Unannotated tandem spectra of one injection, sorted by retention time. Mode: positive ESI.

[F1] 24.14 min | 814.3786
173.151	3
247.125	100
429.425	3
520.981	15
522.202	3
523.061	5
537.268	7
538.347	5
551.622	4
650.511	5
651.632	3
715.457	3
734.062	3
778.531	5
788.049	3
794.977	11
795.788	6
796.593	7
797.578	8
804.038	3
812.110	5
812.753	7

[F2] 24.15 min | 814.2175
247.042	100
520.157	3
521.101	12
521.971	4
522.812	6
533.444	3
537.562	4
538.531	6
539.481	3
551.641	4
650.782	5
657.657	4
751.756	3
771.593	5
779.586	4
793.738	4
794.722	11
795.745	7
796.591	6
797.509	5
811.711	9
812.588	5

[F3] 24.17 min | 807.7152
169.156	10
183.228	8
197.250	8
211.049	32
339.357	28
355.328	10
357.326	74
358.346	17
373.262	88
374.443	14
435.373	12
509.397	33
510.450	7
527.473	81
528.577	17
635.503	10
653.509	100
654.571	38
733.649	70
734.680	41
789.680	27
790.687	16

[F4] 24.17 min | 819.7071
177.104	6
247.164	25
248.214	3
269.078	58
270.164	3
406.471	7
434.476	8
435.522	3
451.364	2
521.499	2
522.862	5
523.856	3
524.933	6
543.419	100
544.413	23
545.451	36
546.400	8
663.793	2
665.728	6
800.852	3
801.740	5
817.696	3

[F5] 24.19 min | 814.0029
247.184	100
248.167	4
428.514	3
469.313	3
519.964	3
521.028	12
522.152	2
532.474	2
533.397	6
537.480	3
538.609	9
552.714	3
651.617	3
751.878	2
768.576	3
771.894	2
777.689	2
794.586	8
795.553	11
796.819	7
797.626	3
811.737	14

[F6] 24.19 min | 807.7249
183.190	11
211.125	39
339.395	30
355.314	13
357.384	71
358.323	14
373.228	75
374.242	12
435.484	22
453.443	9
509.461	33
510.510	8
527.499	72
528.527	25
635.557	8
653.520	100
654.640	44
733.637	79
734.779	40
789.584	34
790.550	18
805.707	6

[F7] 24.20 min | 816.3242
173.125	1
247.063	100
248.196	8
269.129	8
406.472	2
520.298	7
521.130	12
522.240	8
523.118	4
523.882	2
543.326	16
663.738	2
779.768	1
796.534	2
797.543	4
798.557	3
799.542	3
813.975	2

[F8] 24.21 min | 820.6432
177.086	6
247.118	9
269.035	67
270.110	4
367.398	4
435.448	3
524.343	3
525.304	3
527.379	9
543.416	100
544.490	34
545.500	53
546.438	11
547.422	9
549.557	3
665.660	6
667.700	3
747.713	4
801.667	4
802.697	3
803.737	10
818.786	3

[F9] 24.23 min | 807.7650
183.173	9
197.159	7
211.130	30
339.230	44
355.295	7
357.383	74
373.351	99
374.324	13
435.369	21
453.337	9
509.452	44
510.624	12
527.421	84
528.468	20
537.672	7
653.495	100
654.674	47
733.581	90
734.649	30
789.661	27
790.673	15
805.651	8

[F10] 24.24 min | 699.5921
161.114	13
177.123	47
221.218	28
265.180	47
285.301	74
309.293	45
329.218	72
330.245	12
353.333	38
397.268	27
435.334	16
441.395	15
459.548	13
479.469	13
503.379	100
504.462	23
567.566	22
611.576	56
612.643	11
655.508	53
656.490	21
681.264	11

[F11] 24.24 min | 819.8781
177.063	6
247.140	11
251.064	1
269.148	51
270.101	2
406.492	5
407.430	2
434.385	6
435.361	2
451.442	2
523.777	2
524.992	3
543.354	100
544.382	23
545.466	30
546.514	6
547.635	3
665.638	4
800.805	2
801.719	4
802.597	2
817.781	5

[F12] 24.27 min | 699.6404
161.195	15
177.132	53
221.206	39
265.230	50
285.251	56
309.298	41
353.328	44
397.285	25
415.366	10
441.365	15
459.410	9
485.369	12
503.339	100
504.482	21
523.426	9
549.245	10
567.626	10
611.423	60
612.567	16
655.487	56
656.613	23
681.433	12

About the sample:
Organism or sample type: Natrarchaeobius chitinivorans
Acquired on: LTQ XL
Setting: hypersaline lake isolate
Material: archaeal biomass lipid extract
Study: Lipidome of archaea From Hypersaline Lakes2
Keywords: amylolytic natronoarchaea, sulfur-respiring haloarchaea, hypersaline lakes, lipids, archaea
